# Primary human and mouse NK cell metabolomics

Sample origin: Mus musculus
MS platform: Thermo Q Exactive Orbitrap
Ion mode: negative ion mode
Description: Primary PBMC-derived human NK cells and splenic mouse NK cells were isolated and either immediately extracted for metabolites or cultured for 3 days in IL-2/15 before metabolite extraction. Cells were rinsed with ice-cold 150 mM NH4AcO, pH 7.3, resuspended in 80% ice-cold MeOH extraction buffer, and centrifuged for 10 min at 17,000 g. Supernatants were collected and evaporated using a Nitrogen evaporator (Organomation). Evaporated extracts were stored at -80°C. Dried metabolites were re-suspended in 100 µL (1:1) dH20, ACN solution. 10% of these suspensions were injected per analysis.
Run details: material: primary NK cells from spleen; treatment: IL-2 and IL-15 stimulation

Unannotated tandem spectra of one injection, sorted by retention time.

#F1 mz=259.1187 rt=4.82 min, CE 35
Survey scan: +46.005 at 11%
259.119,35; 206.026,33; 155.071,48; 91.077,67; 87.008,100; 85.028,38

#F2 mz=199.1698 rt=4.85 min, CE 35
199.170,100; 146.987,9; 137.096,6; 128.996,95; 68.995,19; 58.993,22

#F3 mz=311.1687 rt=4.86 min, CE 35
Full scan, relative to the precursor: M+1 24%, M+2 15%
311.169,100; 203.164,9; 183.012,14

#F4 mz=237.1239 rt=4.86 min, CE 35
237.124,39; 193.134,8; 166.054,100; 120.891,4; 91.076,6

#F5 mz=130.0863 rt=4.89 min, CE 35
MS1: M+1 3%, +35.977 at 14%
130.086,100; 128.069,2; 112.039,4; 88.039,5; 87.044,5; 61.001,2

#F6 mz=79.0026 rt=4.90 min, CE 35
60.992,100

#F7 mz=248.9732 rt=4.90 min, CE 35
248.973,100; 231.087,7; 137.023,6; 93.034,8; 91.076,7; 85.962,5; 73.028,7; 60.992,15

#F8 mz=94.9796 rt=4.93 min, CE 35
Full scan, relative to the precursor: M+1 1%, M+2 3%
94.980,32; 76.969,100

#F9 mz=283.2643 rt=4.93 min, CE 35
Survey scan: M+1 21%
283.264,100; 79.072,4; 78.048,3

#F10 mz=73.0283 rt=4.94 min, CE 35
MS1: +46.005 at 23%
73.028,100; 69.255,2; 68.774,2; 60.936,2; 56.368,2; 52.873,2

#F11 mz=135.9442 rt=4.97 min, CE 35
135.944,70; 109.941,100

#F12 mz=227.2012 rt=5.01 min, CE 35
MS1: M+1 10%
227.202,100; 146.820,5; 121.153,4; 114.994,3; 91.078,6; 73.028,7
